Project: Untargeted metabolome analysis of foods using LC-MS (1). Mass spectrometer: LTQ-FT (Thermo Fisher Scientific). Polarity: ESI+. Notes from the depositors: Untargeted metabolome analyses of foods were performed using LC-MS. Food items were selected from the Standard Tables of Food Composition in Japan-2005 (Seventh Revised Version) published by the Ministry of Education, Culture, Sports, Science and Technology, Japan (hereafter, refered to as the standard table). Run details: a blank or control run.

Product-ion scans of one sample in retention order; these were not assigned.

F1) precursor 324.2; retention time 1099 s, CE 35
268.2: 100

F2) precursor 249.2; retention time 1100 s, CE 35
100.8: 6
114.9: 33
116.9: 8
158.9: 7
172.4: 22
173.1: 100
174.8: 11
203.0: 7
208.1: 8
231.0: 20

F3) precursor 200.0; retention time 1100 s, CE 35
158.9: 100
182.1: 3

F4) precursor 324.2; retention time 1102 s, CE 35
268.2: 100

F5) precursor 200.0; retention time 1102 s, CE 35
83.0: 3
158.8: 100
182.1: 5

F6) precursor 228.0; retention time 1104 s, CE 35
186.9: 100
209.6: 4

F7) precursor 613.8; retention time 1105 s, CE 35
346.6: 27
455.8: 100
507.8: 27
555.1: 70

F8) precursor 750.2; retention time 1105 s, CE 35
321.1: 100
335.6: 79
489.7: 40
703.8: 51

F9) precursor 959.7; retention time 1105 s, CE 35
307.5: 100

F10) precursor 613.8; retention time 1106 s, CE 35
468.9: 19
503.5: 68
546.9: 17
566.8: 45
568.0: 16
572.3: 52
578.2: 52
593.1: 91
595.6: 100

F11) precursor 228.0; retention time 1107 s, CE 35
186.9: 100

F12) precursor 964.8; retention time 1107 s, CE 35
511.8: 38
838.8: 100
946.6: 44
956.4: 90

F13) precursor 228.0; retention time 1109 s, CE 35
186.9: 100

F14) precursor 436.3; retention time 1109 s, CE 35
391.0: 100
419.2: 9
424.2: 6

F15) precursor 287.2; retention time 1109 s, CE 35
125.1: 20
183.3: 18
187.0: 24
199.1: 15
217.4: 16
223.1: 14
245.9: 68
263.6: 34
266.1: 56
269.1: 100

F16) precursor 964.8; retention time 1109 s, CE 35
939.6: 100
949.6: 71

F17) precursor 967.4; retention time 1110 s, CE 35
567.2: 23
663.2: 100
838.9: 35

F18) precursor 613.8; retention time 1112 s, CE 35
387.0: 22
553.5: 51
593.5: 27
595.4: 100

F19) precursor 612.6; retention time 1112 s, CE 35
571.7: 100

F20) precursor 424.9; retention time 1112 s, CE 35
159.1: 31
267.4: 62
337.3: 40
338.4: 88
368.2: 66
375.5: 70
379.0: 92
380.5: 62
383.6: 27
409.2: 100

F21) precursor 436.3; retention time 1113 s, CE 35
391.1: 100
417.9: 3

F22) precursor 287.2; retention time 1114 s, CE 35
175.1: 21
186.9: 32
199.1: 53
225.0: 41
227.4: 34
245.8: 45
251.3: 50
259.0: 73
266.3: 30
268.9: 100

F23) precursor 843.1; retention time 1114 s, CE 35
235.9: 27
333.1: 46
786.9: 57
818.3: 77
843.4: 100

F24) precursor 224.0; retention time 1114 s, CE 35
178.0: 4
182.8: 100
188.0: 4
200.8: 6
206.0: 3
207.0: 58
208.1: 25

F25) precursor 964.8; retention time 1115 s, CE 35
937.9: 100

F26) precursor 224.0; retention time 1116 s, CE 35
147.0: 5
147.8: 4
164.9: 8
183.0: 100
200.9: 13
203.9: 5
206.2: 5
207.0: 48
208.1: 27

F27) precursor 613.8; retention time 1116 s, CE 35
340.2: 58
371.5: 20
485.2: 21
569.3: 44
573.2: 52
577.9: 13
580.8: 15
583.8: 100
584.8: 23
595.9: 61

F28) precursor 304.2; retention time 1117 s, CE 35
258.3: 10
259.0: 6
262.9: 89
264.0: 18
280.9: 18
282.0: 7
283.5: 10
285.9: 22
286.8: 100
296.1: 8

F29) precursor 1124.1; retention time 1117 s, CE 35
397.3: 88
598.4: 59
1029.0: 46
1124.3: 100

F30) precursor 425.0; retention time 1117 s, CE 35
281.2: 32
308.8: 27
338.3: 54
368.1: 37
377.1: 33
383.0: 77
384.3: 42
407.1: 100
408.2: 42
409.2: 73

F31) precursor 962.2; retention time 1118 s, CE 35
541.5: 8
848.3: 20
947.0: 100

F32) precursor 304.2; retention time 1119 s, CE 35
199.1: 6
255.8: 5
258.2: 6
258.9: 6
262.9: 47
263.9: 27
276.4: 5
280.7: 6
285.9: 18
286.8: 100

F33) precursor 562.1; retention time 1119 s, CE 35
516.3: 100
517.6: 79

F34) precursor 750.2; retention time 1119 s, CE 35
203.2: 100
616.3: 15
622.9: 88

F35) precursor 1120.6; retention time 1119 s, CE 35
371.9: 88
1120.2: 100

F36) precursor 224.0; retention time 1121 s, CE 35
139.6: 5
151.0: 5
165.0: 4
180.9: 5
182.9: 100
200.9: 11
205.8: 5
207.1: 29
208.1: 28
210.1: 5

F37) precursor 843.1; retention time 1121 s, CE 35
416.6: 100
427.6: 33
676.2: 64
788.5: 79
834.3: 50

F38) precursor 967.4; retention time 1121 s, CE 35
904.1: 100
905.1: 23
931.5: 45

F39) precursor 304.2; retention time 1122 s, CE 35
183.0: 6
199.0: 3
218.9: 3
258.7: 24
262.9: 67
263.8: 17
280.9: 27
286.1: 27
286.9: 100

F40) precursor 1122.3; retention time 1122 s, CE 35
657.9: 8
778.1: 20
778.7: 14
878.1: 14
879.0: 10
890.2: 35
891.2: 8
990.1: 100
991.0: 25
1122.0: 96

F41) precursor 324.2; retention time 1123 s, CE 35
212.1: 3
268.2: 100

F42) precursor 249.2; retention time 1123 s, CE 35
114.8: 24
117.0: 8
172.9: 100
174.9: 6
193.0: 3
207.1: 4
221.0: 8
228.6: 4
231.0: 15
242.5: 4

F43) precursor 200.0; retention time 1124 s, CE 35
107.0: 4
158.9: 100
181.9: 11

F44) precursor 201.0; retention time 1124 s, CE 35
155.0: 15
159.9: 100
183.0: 21

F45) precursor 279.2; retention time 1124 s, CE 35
95.0: 5
137.3: 3
149.1: 12
167.1: 51
191.2: 7
204.9: 100
223.0: 4
232.8: 9
237.9: 16
260.9: 11

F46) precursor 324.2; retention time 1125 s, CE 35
268.2: 100

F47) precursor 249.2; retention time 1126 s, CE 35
114.9: 25
116.9: 7
133.0: 3
158.9: 7
172.9: 100
175.0: 5
203.0: 11
220.8: 7
231.0: 9
234.5: 4

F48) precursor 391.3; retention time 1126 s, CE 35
149.1: 50
149.9: 48
167.1: 90
168.0: 21
278.9: 72
279.9: 100
330.2: 20
374.9: 25
375.6: 21
384.0: 46

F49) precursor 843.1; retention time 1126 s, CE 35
770.3: 11
778.3: 25
795.6: 10
804.1: 41
806.8: 48
819.8: 100
834.5: 34

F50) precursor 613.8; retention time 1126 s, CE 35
567.0: 34
569.8: 30
586.9: 100
592.8: 74
604.5: 80

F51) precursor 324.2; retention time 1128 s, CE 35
268.2: 100

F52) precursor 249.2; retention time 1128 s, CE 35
100.7: 4
114.8: 31
116.8: 8
172.9: 100
174.3: 3
175.1: 9
202.9: 13
220.8: 6
231.0: 12
234.6: 5

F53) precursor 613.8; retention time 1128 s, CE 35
191.8: 22
421.1: 22
573.2: 58
598.4: 87
604.2: 100

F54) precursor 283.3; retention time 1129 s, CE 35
135.2: 10
149.1: 7
163.2: 6
191.2: 7
241.1: 7
241.9: 6
247.2: 57
265.2: 100
266.9: 15
276.7: 7

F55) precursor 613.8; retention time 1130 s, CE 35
426.0: 38
445.3: 19
533.2: 100
575.8: 19
595.8: 64
596.7: 6

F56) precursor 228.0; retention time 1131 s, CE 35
186.3: 6
186.9: 100
210.0: 8

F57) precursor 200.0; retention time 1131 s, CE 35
158.9: 100
183.1: 4

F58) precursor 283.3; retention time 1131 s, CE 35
97.1: 5
135.1: 5
165.0: 6
177.0: 4
191.1: 7
241.9: 16
247.3: 57
262.7: 4
265.3: 100
267.2: 5

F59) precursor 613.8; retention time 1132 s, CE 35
347.3: 20
353.0: 9
354.0: 10
427.5: 74
483.7: 20
532.9: 29
559.1: 97
582.3: 100
595.2: 33
596.5: 64

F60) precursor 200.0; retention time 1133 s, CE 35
159.0: 100
182.3: 5

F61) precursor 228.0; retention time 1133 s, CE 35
186.9: 100
210.0: 3

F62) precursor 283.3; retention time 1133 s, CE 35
97.0: 6
135.0: 7
149.1: 6
195.1: 5
239.2: 5
242.0: 15
247.2: 49
255.1: 4
265.2: 100
267.0: 5

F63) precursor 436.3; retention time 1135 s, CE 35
331.7: 3
363.8: 5
391.1: 100

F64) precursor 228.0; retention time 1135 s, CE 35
130.3: 8
181.6: 7
186.9: 100
204.7: 3
207.2: 3
207.8: 14
209.9: 13

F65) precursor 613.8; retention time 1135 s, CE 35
473.2: 100
526.3: 90

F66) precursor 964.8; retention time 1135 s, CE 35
367.1: 46
455.6: 46
471.6: 26
946.2: 100

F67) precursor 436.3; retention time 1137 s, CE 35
390.1: 8
391.1: 100
415.9: 4

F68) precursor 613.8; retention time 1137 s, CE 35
337.5: 30
358.7: 25
389.8: 81
553.3: 79
558.9: 65
569.6: 31
577.6: 100
584.7: 47
596.0: 31
608.0: 38

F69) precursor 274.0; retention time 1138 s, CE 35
95.5: 25
142.9: 16
199.2: 19
207.1: 30
231.9: 16
232.9: 100
244.6: 15
245.4: 12
251.1: 35
256.2: 72

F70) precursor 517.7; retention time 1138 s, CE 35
377.1: 29
412.1: 36
430.1: 33
439.0: 43
476.9: 100
480.8: 84
482.0: 28
492.9: 28
498.8: 31
500.8: 29

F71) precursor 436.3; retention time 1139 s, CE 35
279.2: 4
390.4: 24
391.0: 100

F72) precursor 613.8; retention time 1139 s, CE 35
333.1: 100
403.7: 27
473.8: 19
579.4: 76

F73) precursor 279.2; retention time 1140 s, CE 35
149.0: 13
167.0: 18
204.9: 100
220.9: 4
235.9: 4
237.8: 8
255.7: 5
261.3: 8

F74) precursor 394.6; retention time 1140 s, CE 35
148.9: 19
250.2: 22
263.3: 53
322.5: 38
339.1: 100
356.7: 19
367.1: 39
372.8: 88
375.6: 53
377.2: 48

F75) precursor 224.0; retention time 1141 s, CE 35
144.8: 4
177.2: 4
181.0: 3
183.0: 100
192.9: 5
201.0: 7
203.7: 14
207.0: 50
208.0: 14

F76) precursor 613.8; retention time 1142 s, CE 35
567.0: 30
572.3: 71
595.5: 100
599.7: 67

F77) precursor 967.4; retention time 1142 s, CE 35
841.8: 74
878.6: 100
902.8: 68

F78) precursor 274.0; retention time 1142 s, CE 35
135.1: 13
202.1: 26
203.1: 16
204.3: 12
227.9: 15
233.0: 100
243.7: 44
250.4: 49
256.2: 49
257.0: 13

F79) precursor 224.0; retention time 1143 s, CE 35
178.1: 9
183.0: 100
193.1: 4
200.8: 5
204.0: 4
205.9: 6
207.1: 85
208.1: 8

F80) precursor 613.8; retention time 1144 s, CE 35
355.1: 32
357.1: 16
445.5: 29
555.2: 25
569.1: 100
595.4: 32
599.9: 79
601.7: 31
605.4: 35

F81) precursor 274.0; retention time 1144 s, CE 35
156.0: 29
160.9: 43
184.3: 40
201.1: 30
204.4: 31
213.2: 47
217.3: 27
232.7: 81
253.3: 33
256.2: 100

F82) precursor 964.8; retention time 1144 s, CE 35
397.6: 16
502.1: 9
895.3: 19
913.3: 100
929.5: 80

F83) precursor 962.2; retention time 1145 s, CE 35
915.2: 100

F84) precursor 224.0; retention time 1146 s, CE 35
182.9: 100
200.8: 4
206.0: 7
207.1: 52
208.0: 16

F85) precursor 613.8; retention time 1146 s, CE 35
356.9: 62
523.6: 78
574.3: 100
577.9: 100
583.7: 72
595.9: 65

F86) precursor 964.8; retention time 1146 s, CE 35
461.5: 27
735.4: 50
938.7: 100

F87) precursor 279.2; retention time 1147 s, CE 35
149.0: 16
167.0: 45
204.8: 100
219.2: 4
232.9: 3
237.4: 12
238.1: 10
250.8: 5
261.0: 7
264.4: 3

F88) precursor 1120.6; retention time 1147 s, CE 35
677.8: 15
877.9: 100
884.8: 57
890.2: 45
980.2: 16
990.3: 41
1111.0: 42
1120.3: 52

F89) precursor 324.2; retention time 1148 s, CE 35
268.2: 100

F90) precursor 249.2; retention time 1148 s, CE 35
100.8: 5
114.9: 27
116.9: 6
158.8: 4
172.9: 100
174.8: 13
202.9: 4
209.0: 3
230.5: 6
231.1: 13

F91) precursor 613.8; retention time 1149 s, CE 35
169.5: 12
414.0: 31
506.0: 54
525.1: 14
548.7: 14
567.8: 16
572.8: 100
578.0: 36

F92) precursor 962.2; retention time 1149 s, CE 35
945.0: 19
953.5: 65
955.2: 100

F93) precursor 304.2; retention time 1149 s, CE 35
168.7: 32
182.8: 26
259.0: 19
262.8: 100
274.3: 14
278.5: 21

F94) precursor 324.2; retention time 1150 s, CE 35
268.1: 100

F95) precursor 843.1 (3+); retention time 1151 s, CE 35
1844.0: 12
1877.8: 7
1947.6: 12
1950.2: 35
1954.7: 8
1966.0: 9
1981.6: 53
1991.6: 13
1992.8: 17
1996.2: 100

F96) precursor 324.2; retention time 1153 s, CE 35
268.1: 100

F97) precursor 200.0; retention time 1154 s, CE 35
159.0: 100

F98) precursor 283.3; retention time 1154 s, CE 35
95.1: 7
109.2: 7
123.1: 6
135.0: 5
148.9: 9
239.3: 6
241.2: 10
242.0: 12
247.1: 31
265.2: 100

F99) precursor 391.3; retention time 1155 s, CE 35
148.9: 98
150.0: 41
167.0: 34
260.6: 45
261.7: 32
279.0: 55
280.0: 100
346.9: 17
371.0: 18
375.1: 20

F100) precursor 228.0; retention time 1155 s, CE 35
186.9: 100
204.6: 3
209.2: 4
210.1: 6

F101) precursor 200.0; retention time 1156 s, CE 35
95.3: 3
158.8: 100
176.6: 5

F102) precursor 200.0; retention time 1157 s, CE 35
97.9: 4
158.9: 100
181.9: 10

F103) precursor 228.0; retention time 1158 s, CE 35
186.9: 100

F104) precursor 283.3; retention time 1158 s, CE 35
121.1: 6
135.2: 7
162.7: 12
199.1: 7
207.3: 7
213.1: 8
241.0: 9
247.2: 40
254.3: 11
265.2: 100

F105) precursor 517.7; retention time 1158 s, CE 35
272.2: 19
429.6: 32
499.7: 100

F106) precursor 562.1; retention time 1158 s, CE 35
275.3: 69
454.7: 60
493.0: 10
525.9: 19
540.2: 24
548.7: 100
553.8: 13

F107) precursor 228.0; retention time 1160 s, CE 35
120.8: 5
168.3: 3
186.9: 100
210.0: 7

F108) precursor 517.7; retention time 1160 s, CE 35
283.8: 16
393.1: 100
467.7: 41
475.5: 12

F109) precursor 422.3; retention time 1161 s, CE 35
385.9: 13
391.2: 100
405.1: 19

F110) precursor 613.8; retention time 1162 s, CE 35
513.7: 86
540.2: 100

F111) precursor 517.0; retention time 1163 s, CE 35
263.5: 42
284.2: 19
383.5: 22
455.9: 45
466.2: 44
492.9: 73
493.7: 32
499.0: 100

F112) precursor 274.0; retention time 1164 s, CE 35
85.7: 14
233.0: 48
237.5: 17
239.1: 100
255.8: 18

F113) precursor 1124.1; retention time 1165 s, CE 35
430.2: 100
779.2: 73
992.1: 78
1067.5: 88

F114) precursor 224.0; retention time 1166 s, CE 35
80.7: 4
139.9: 10
148.0: 5
178.1: 3
183.0: 100
200.6: 4
207.1: 30
208.1: 18

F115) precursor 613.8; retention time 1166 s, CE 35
358.3: 83
501.1: 21
544.3: 54
570.8: 20
572.2: 9
590.7: 100
595.2: 41

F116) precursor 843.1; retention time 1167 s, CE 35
397.5: 18
788.9: 100
800.6: 61
806.9: 60
815.3: 57
824.5: 36
840.0: 57

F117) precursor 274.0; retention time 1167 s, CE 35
163.3: 14
201.2: 34
203.1: 39
217.1: 14
229.9: 49
232.8: 23
253.0: 28
255.2: 31
256.2: 100
257.0: 20

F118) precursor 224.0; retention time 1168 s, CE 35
178.0: 4
182.9: 100
200.8: 9
204.0: 8
206.5: 9
207.2: 27
